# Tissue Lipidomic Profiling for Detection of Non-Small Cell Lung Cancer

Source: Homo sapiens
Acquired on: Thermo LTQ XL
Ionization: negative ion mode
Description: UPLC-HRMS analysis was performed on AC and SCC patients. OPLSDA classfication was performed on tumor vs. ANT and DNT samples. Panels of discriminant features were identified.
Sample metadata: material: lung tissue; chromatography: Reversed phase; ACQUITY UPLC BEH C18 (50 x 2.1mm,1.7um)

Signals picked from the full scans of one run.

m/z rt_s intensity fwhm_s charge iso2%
145.0396 747 1.2e5 103 - -
726.6277 747 1.2e5 12 1 -
248.0823 747 7.2e4 56 - -
405.1082 748 3.5e5 46 - -
160.0506 748 1.8e5 144 - -
156.0556 748 1.8e5 139 - -
455.1021 749 6.9e5 59 1 -
163.0251 749 2.8e5 143 - -
140.0242 749 2.2e5 181 - -
170.0350 749 2.1e5 181 - -
167.0353 749 1.7e5 173 - -
132.0555 749 1.6e5 98 - -
743.6163 749 1.5e5 22 1 -
299.9191 749 1.1e5 62 - -
188.0458 749 9.1e4 79 - -
211.0619 749 8.6e4 100 - -
166.0401 749 8.2e4 60 - -
119.0237 751 4.2e5 173 - -
531.1739 751 2.0e5 42 - -
118.0397 751 1.5e5 144 - -
197.0461 751 1.2e5 180 - -
260.0581 751 8.7e4 101 - -
104.0240 751 8.0e4 135 - -
164.0455 751 7.9e4 93 - -
159.0190 751 7.6e4 89 - -
147.0188 752 1.5e5 152 - -
183.0667 752 1.2e5 152 - -
318.7374 752 1.1e5 55 - -
187.0618 752 1.0e5 73 - -
147.0552 752 9.5e4 140 - -
181.0511 753 1.6e5 139 - -
174.0663 754 1.0e5 100 - -
147.0302 754 1.0e5 51 - -
185.0348 754 7.0e4 80 - -
702.5452 757 8.6e5 26 1 13
133.0395 757 2.3e5 143 - -
1044.6616 757 1.1e5 20 1 -
182.0462 757 9.5e4 151 - -
157.0397 757 8.9e4 112 - -
196.9098 757 7.7e4 84 - -
196.0622 758 1.0e5 75 - -
193.0511 758 7.3e4 185 - -
106.0397 759 1.9e5 131 - -
191.1070 759 9.8e4 131 - -
1180.7869 759 8.9e4 25 - -
622.5786 759 8.2e4 24 - -
144.0556 760 2.3e5 140 - -
177.0297 760 1.0e5 145 - -
367.2644 760 1.0e5 129 - -
215.8372 760 8.0e4 63 - -
134.0348 761 3.2e5 139 - -
171.0666 761 1.4e5 146 - -
248.9602 761 1.0e5 52 - -
170.0714 761 8.3e4 143 - -
189.0297 761 7.1e4 128 - -
1178.7802 762 3.2e5 24 1 -
120.0554 762 1.5e5 135 - -
176.0456 762 1.0e5 89 - -
135.0552 762 9.3e4 101 - -
187.0412 762 8.1e4 65 - -
136.0392 762 7.1e4 132 - -
196.0508 764 7.9e4 135 - -
289.0556 764 7.8e4 61 - -
224.8031 765 4.8e5 62 - -
1071.6811 765 3.9e5 22 1 -
226.8008 765 3.3e5 70 - -
316.7392 765 2.6e5 56 - -
872.6855 765 1.6e5 26 - -
136.0504 765 1.6e5 139 - -
796.5485 765 1.4e5 19 1 -
255.8438 765 9.0e4 41 - -
731.5699 767 1.6e5 34 - -
889.6733 767 1.2e5 22 - -
158.0713 767 7.0e4 123 - -
1070.6778 768 6.1e5 22 - -
121.0394 768 4.2e5 144 - -
170.0461 768 7.0e4 84 - -
131.0353 769 1.8e5 63 - -
113.9876 769 1.6e5 83 - -
199.0618 769 8.7e4 80 - -
758.5691 771 1.3e5 22 - -
790.4717 771 8.3e4 19 - -
225.0413 771 7.6e4 187 - -
172.0507 772 1.8e5 80 - -
143.0353 773 1.6e5 138 - -
709.5445 773 1.2e5 23 1 -
301.0850 773 1.1e5 61 - -
896.6773 773 7.5e4 21 - -
146.0447 774 7.1e4 36 - -
184.0620 775 8.9e4 87 - -
235.0625 778 1.7e5 16 - -
154.0399 778 1.1e5 97 - -
266.0880 778 9.1e4 23 - -
209.0662 778 9.1e4 107 - -
910.6404 779 5.6e5 16 1 20
960.6545 779 1.5e5 15 1 -
789.9685 779 9.0e4 18 - -
112.9811 779 7.5e4 25 - -
650.4985 780 2.3e5 16 1 -
1153.7684 780 2.0e5 22 - -
